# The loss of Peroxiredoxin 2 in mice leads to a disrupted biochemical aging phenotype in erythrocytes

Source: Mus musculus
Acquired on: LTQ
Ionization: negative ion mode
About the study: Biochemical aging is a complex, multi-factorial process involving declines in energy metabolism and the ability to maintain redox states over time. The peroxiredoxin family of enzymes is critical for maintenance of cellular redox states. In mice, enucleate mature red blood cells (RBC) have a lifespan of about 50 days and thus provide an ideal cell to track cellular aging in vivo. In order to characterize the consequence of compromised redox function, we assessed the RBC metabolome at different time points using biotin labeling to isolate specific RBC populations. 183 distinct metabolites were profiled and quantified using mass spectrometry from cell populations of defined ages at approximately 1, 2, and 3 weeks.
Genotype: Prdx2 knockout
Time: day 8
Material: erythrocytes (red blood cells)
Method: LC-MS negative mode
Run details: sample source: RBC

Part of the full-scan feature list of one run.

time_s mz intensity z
39 209.0 7.3e3 -
39 340.0 7.2e3 -
39 445.0 7.1e3 1
39 176.1 5.1e3 -
39 218.0 2.8e3 -
39 234.1 2.5e3 -
39 247.2 2.4e3 -
39 443.0 2.4e3 -
39 216.1 2.4e3 -
39 345.1 2.3e3 -
39 434.9 2.2e3 -
39 321.7 2.1e3 -
39 329.1 1.1e4 -
39 158.3 9.7e3 -
39 327.1 8.5e3 -
39 299.5 8.1e3 -
39 353.4 7.8e3 -
39 331.1 7.4e3 -
39 388.9 6.1e3 -
39 250.3 5.9e3 -
39 596.9 4.2e3 -
39 523.2 3.6e3 -
39 369.9 3.4e3 -
39 128.1 3.3e3 -
39 359.7 2.8e3 -
39 257.3 1.9e3 -
39 298.3 1.9e3 -
39 295.7 1.4e3 -
40 328.0 1.3e4 -
40 301.5 9.3e3 -
40 148.1 7.6e3 -
40 110.1 3.2e3 -
40 378.1 2.6e3 -
40 351.0 2.3e3 -
40 239.0 7.4e3 -
40 240.9 1.2e4 -
40 336.5 8.8e3 -
40 211.0 4.8e3 -
41 108.1 1.2e4 -
41 409.7 1.2e4 -
41 320.8 1.2e4 -
41 486.7 1.1e4 -
41 624.4 1.1e4 -
41 474.4 1.1e4 -
41 386.8 1.0e4 -
41 294.7 7.2e3 -
41 342.9 7.2e3 -
41 103.1 6.9e3 -
41 104.2 5.6e3 -
41 565.6 1.2e4 -
41 590.7 1.2e4 -
41 477.6 1.2e4 -
41 581.7 1.2e4 -
41 424.0 1.1e4 -
41 433.7 1.1e4 -
41 592.4 1.1e4 -
41 559.9 1.1e4 -
41 415.7 1.0e4 -
41 834.9 9.6e3 -
41 441.8 9.0e3 -
41 587.1 8.8e3 -
41 131.2 8.4e3 -
41 715.0 7.6e3 -
42 698.5 1.3e4 -
42 538.7 1.3e4 -
42 580.9 1.2e4 -
42 628.5 1.2e4 -
42 256.8 1.2e4 -
42 743.1 1.1e4 -
42 560.8 1.1e4 -
42 820.2 1.1e4 -
42 728.8 1.1e4 -
42 622.9 1.1e4 -
42 703.4 1.0e4 -
42 524.8 9.7e3 -
42 758.6 9.6e3 -
42 175.1 9.4e3 -
42 683.8 9.3e3 -
42 843.9 9.2e3 -
42 833.9 8.8e3 -
42 725.6 8.5e3 -
42 702.5 8.4e3 -
42 883.8 8.2e3 -
42 116.2 8.1e3 -
42 334.0 6.5e3 -
42 816.5 6.2e3 -
42 676.0 5.5e3 -
42 875.5 1.3e4 -
42 804.8 1.2e4 -
42 525.8 1.2e4 -
42 646.7 1.2e4 -
42 693.2 1.2e4 -
42 588.4 1.2e4 -
42 743.8 1.1e4 -
42 622.4 1.1e4 -
42 704.4 1.1e4 -
42 742.4 1.1e4 -
42 546.6 1.1e4 -
42 298.0 1.1e4 -
42 661.8 1.0e4 -
